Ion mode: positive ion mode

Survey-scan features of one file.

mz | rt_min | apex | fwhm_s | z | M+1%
158.965 | 0.33 | 6.5e1 | 24 | - | -
223.993 | 0.70 | 3.3e2 | 3 | - | -
112.009 | 0.70 | 2.5e2 | 5 | - | -
225.992 | 0.70 | 1.2e2 | 4 | - | -
184.964 | 0.70 | 1.1e2 | 4 | - | -
641.890 | 0.70 | 1.1e2 | 3 | - | -
268.952 | 0.70 | 1.1e2 | 3 | - | -
151.039 | 0.70 | 9.9e1 | 4 | - | -
384.934 | 0.70 | 9.3e1 | 3 | - | -
231.930 | 0.70 | 9.2e1 | 4 | - | -
642.884 | 0.70 | 8.7e1 | 3 | - | -
201.979 | 0.70 | 7.5e1 | 3 | - | -
414.891 | 0.70 | 7.3e1 | 4 | - | -
410.930 | 0.70 | 7.2e1 | 3 | - | -
110.002 | 0.71 | 7.4e2 | 3 | - | -
182.965 | 0.71 | 3.3e2 | 4 | - | -
213.920 | 0.71 | 2.1e2 | 4 | - | -
200.978 | 0.71 | 2.1e2 | 4 | - | -
254.948 | 0.71 | 1.6e2 | 4 | - | -
640.895 | 0.71 | 1.4e2 | 3 | - | -
114.991 | 0.71 | 1.4e2 | 4 | - | -
128.022 | 0.71 | 1.2e2 | 5 | - | -
382.939 | 0.71 | 1.2e2 | 4 | - | -
224.995 | 0.71 | 1.2e2 | 4 | - | -
112.972 | 0.71 | 8.5e1 | 4 | - | -
111.013 | 0.72 | 2.3e2 | 5 | - | -
129.040 | 0.72 | 1.4e2 | 4 | - | -
183.967 | 0.72 | 8.7e1 | 4 | - | -
299.904 | 0.72 | 8.7e1 | 4 | - | -
202.977 | 0.72 | 8.3e1 | 3 | - | -
214.920 | 0.72 | 7.7e1 | 3 | - | -
383.937 | 0.72 | 7.4e1 | 3 | - | -
140.965 | 0.73 | 2.1e2 | 4 | - | -
526.766 | 0.77 | 4.7e2 | 3 | - | -
442.806 | 0.77 | 3.5e2 | 3 | - | -
778.651 | 0.77 | 1.7e2 | 3 | - | -
862.619 | 0.77 | 1.6e2 | 3 | - | -
610.729 | 0.77 | 1.6e2 | 3 | - | -
694.696 | 0.77 | 1.4e2 | 3 | - | -
358.842 | 0.77 | 1.3e2 | 3 | - | -
426.831 | 0.77 | 7.5e1 | 3 | - | -
274.880 | 0.78 | 3.7e2 | 3 | - | -
528.765 | 0.78 | 2.2e2 | 4 | - | -
444.806 | 0.78 | 1.5e2 | 3 | - | -
878.592 | 0.78 | 1.2e2 | 4 | - | -
712.671 | 0.78 | 1.0e2 | 3 | - | -
1030.541 | 0.78 | 9.6e1 | 3 | - | -
612.734 | 0.78 | 9.4e1 | 2 | - | -
290.849 | 0.79 | 2.8e3 | 4 | - | -
206.883 | 0.79 | 1.7e3 | 3 | - | -
542.740 | 0.79 | 1.1e3 | 4 | 1 | 9
122.924 | 0.79 | 1.0e3 | 4 | - | -
458.777 | 0.79 | 9.7e2 | 3 | - | -
292.853 | 0.79 | 9.4e2 | 4 | - | -
208.889 | 0.79 | 5.1e2 | 4 | - | -
460.778 | 0.79 | 4.6e2 | 5 | - | -
632.666 | 0.79 | 2.4e2 | 2 | - | -
124.926 | 0.79 | 2.1e2 | 4 | - | -
626.706 | 0.79 | 1.8e2 | 3 | - | -
794.628 | 0.79 | 1.6e2 | 3 | - | -
546.743 | 0.79 | 1.6e2 | 4 | - | -
880.596 | 0.79 | 1.1e2 | 3 | - | -
294.853 | 0.79 | 1.1e2 | 4 | - | -
1048.520 | 0.79 | 9.9e1 | 3 | - | -
1038.517 | 0.79 | 9.5e1 | 2 | - | -
1114.503 | 0.79 | 8.6e1 | 3 | - | -
207.896 | 0.79 | 7.8e1 | 3 | - | -
1124.481 | 0.79 | 7.6e1 | 3 | - | -
950.575 | 0.79 | 7.2e1 | 3 | - | -
1126.457 | 0.79 | 6.5e1 | 3 | - | -
374.817 | 0.79 | 2.2e2 | 3 | - | -
291.856 | 0.79 | 1.4e2 | 3 | - | -
966.549 | 0.79 | 7.6e1 | 2 | - | -
448.762 | 0.79 | 7.6e1 | 5 | - | -
212.853 | 0.81 | 4.1e2 | 2 | - | -
185.037 | 0.82 | 7.9e2 | 2 | - | -
175.121 | 0.82 | 3.1e2 | 3 | - | -
222.035 | 0.82 | 1.5e2 | 2 | - | -
105.115 | 0.82 | 1.2e2 | 2 | - | -
147.078 | 0.83 | 5.1e2 | 4 | - | -
174.898 | 0.84 | 1.9e2 | 4 | - | -
298.999 | 0.84 | 7.2e1 | 3 | - | -
130.048 | 0.85 | 4.9e2 | 3 | - | -
258.116 | 0.85 | 1.4e2 | 4 | - | -
305.146 | 0.85 | 1.0e2 | 3 | - | -
186.023 | 0.85 | 9.3e1 | 3 | - | -
148.059 | 0.85 | 6.6e2 | 2 | - | -
102.057 | 0.85 | 1.5e2 | 4 | - | -
149.068 | 0.85 | 7.8e1 | 3 | - | -
215.023 | 0.87 | 8.3e1 | 4 | - | -
219.030 | 0.88 | 1.2e2 | 4 | - | -
455.124 | 0.90 | 4.4e2 | 3 | - | -
138.056 | 0.90 | 3.3e2 | 3 | - | -
293.067 | 0.91 | 5.7e2 | 2 | - | -
263.019 | 0.92 | 4.5e2 | 2 | - | -
116.071 | 0.92 | 3.7e2 | 2 | - | -
427.101 | 0.92 | 8.9e1 | 3 | - | -
490.190 | 0.93 | 2.2e2 | 5 | - | -
1047.307 | 0.93 | 1.3e2 | 3 | - | -
543.140 | 0.94 | 1.0e3 | 3 | 1 | 19
343.130 | 0.94 | 4.4e2 | 3 | - | -
705.194 | 0.94 | 3.3e2 | 2 | - | -
145.051 | 0.94 | 2.8e2 | 3 | - | -
505.184 | 0.94 | 2.5e2 | 3 | - | -
685.256 | 0.94 | 1.9e2 | 3 | - | -
523.199 | 0.94 | 1.8e2 | 2 | - | -
289.099 | 0.94 | 1.7e2 | 3 | - | -
361.144 | 0.94 | 1.5e2 | 3 | - | -
712.202 | 0.94 | 8.6e1 | 4 | 2 | 55
885.264 | 0.94 | 7.5e1 | 3 | - | -
109.032 | 0.94 | 7.3e1 | 3 | - | -
489.206 | 0.94 | 6.9e1 | 6 | - | -
127.040 | 0.95 | 4.0e2 | 3 | 1 | 10
276.125 | 0.95 | 2.3e2 | 2 | - | -
163.064 | 0.95 | 1.7e2 | 4 | - | -
326.121 | 0.95 | 1.5e2 | 2 | - | -
123.059 | 0.95 | 1.1e2 | 2 | - | -
271.089 | 0.95 | 7.9e1 | 2 | - | -
348.075 | 0.96 | 8.0e2 | 3 | 1 | 16
1065.331 | 0.96 | 1.6e2 | 5 | - | -
381.071 | 0.96 | 2.9e3 | 6 | - | -
382.088 | 0.96 | 6.5e2 | 7 | - | -
383.087 | 0.96 | 5.4e2 | 7 | 1 | 16
365.112 | 0.96 | 4.1e2 | 6 | - | -
723.211 | 0.96 | 3.9e2 | 5 | 1 | 27
738.166 | 0.96 | 1.5e2 | 6 | 1 | 71
707.227 | 0.96 | 1.1e2 | 3 | - | -
476.169 | 0.96 | 1.1e2 | 6 | - | -
261.043 | 0.96 | 9.6e1 | 7 | - | -
576.111 | 0.96 | 8.6e1 | 7 | - | -
541.148 | 0.96 | 7.8e1 | 4 | - | -
1066.354 | 0.96 | 7.0e1 | 4 | - | -
263.023 | 0.97 | 3.1e2 | 10 | - | -
396.042 | 0.97 | 7.9e1 | 8 | - | -
476.178 | 1.00 | 8.0e1 | 4 | - | -
517.021 | 1.00 | 7.0e1 | 6 | - | -
460.212 | 1.01 | 8.6e1 | 4 | 1 | 25
118.089 | 1.01 | 9.5e1 | 4 | - | -
460.218 | 1.01 | 8.5e1 | 4 | 1 | 25
365.109 | 1.11 | 6.6e1 | 7 | - | -
118.088 | 1.29 | 1.4e2 | 5 | 1 | 7
349.082 | 1.30 | 1.7e2 | 3 | - | -
277.039 | 1.30 | 7.5e1 | 3 | - | -
185.011 | 1.34 | 9.9e1 | 7 | - | -
150.061 | 1.42 | 1.5e2 | 5 | - | -
133.034 | 1.43 | 9.1e1 | 4 | - | -
461.982 | 1.46 | 7.9e1 | 2 | - | -
113.025 | 1.46 | 7.5e1 | 4 | - | -
143.039 | 1.46 | 6.8e1 | 3 | - | -
169.015 | 1.47 | 2.5e2 | 3 | - | -
242.994 | 1.47 | 1.7e2 | 3 | - | -
141.021 | 1.47 | 8.6e1 | 4 | - | -
125.028 | 1.47 | 8.0e1 | 4 | - | -
113.027 | 1.47 | 7.9e1 | 5 | - | -
449.982 | 1.47 | 7.8e1 | 3 | - | -
222.066 | 1.47 | 6.7e1 | 4 | - | -
337.097 | 1.48 | 3.5e2 | 3 | 1 | 22
673.196 | 1.48 | 7.3e1 | 3 | - | -
438.989 | 1.49 | 1.5e2 | 3 | - | -
322.091 | 1.49 | 1.4e2 | 5 | 2 | 33
129.020 | 1.50 | 2.0e2 | 4 | - | -
393.993 | 1.50 | 1.9e2 | 3 | - | -
437.985 | 1.50 | 1.9e2 | 3 | - | -
139.005 | 1.50 | 1.6e2 | 3 | - | -
165.056 | 1.67 | 2.7e2 | 8 | - | -
123.046 | 1.68 | 2.7e2 | 8 | - | -
322.090 | 1.69 | 1.5e2 | 14 | - | -
332.142 | 1.83 | 1.9e2 | 3 | - | -
113.038 | 1.83 | 9.6e1 | 3 | - | -
308.089 | 1.87 | 1.3e2 | 3 | - | -
355.080 | 1.87 | 1.1e2 | 5 | - | -
307.083 | 1.88 | 6.1e2 | 4 | 2 | 31
182.082 | 1.88 | 5.0e2 | 3 | - | -
165.056 | 1.88 | 3.8e2 | 3 | - | -
136.078 | 1.88 | 2.2e2 | 3 | - | -
484.131 | 1.88 | 1.9e2 | 3 | 1 | 26
130.052 | 1.88 | 9.3e1 | 4 | - | -
123.047 | 1.88 | 8.0e1 | 5 | - | -
666.083 | 1.88 | 7.7e1 | 2 | - | -
183.089 | 1.88 | 7.1e1 | 3 | - | -
613.173 | 1.89 | 4.8e2 | 3 | 1 | 33
101.025 | 1.89 | 1.4e2 | 4 | 1 | 10
289.981 | 1.89 | 8.0e1 | 3 | - | -
538.138 | 1.89 | 6.7e1 | 3 | - | -
170.050 | 1.92 | 7.5e1 | 3 | - | -
132.103 | 1.96 | 3.4e2 | 3 | - | -
348.079 | 1.96 | 1.9e2 | 3 | - | -
269.115 | 1.98 | 2.5e2 | 2 | - | -
136.064 | 1.99 | 2.3e2 | 3 | 1 | 9
152.062 | 2.05 | 7.2e1 | 3 | - | -
152.056 | 2.05 | 7.5e1 | 4 | - | -
141.963 | 2.14 | 6.5e1 | 55 | - | -
167.093 | 2.55 | 1.3e2 | 3 | - | -
121.087 | 2.55 | 7.2e1 | 3 | - | -
220.122 | 2.71 | 2.6e2 | 2 | - | -
219.137 | 2.72 | 9.1e1 | 5 | - | -
219.140 | 2.73 | 1.0e2 | 3 | - | -
475.186 | 2.92 | 7.0e1 | 3 | - | -
158.965 | 3.00 | 8.1e1 | 63 | 1 | 11
501.133 | 3.05 | 7.2e1 | 3 | - | -
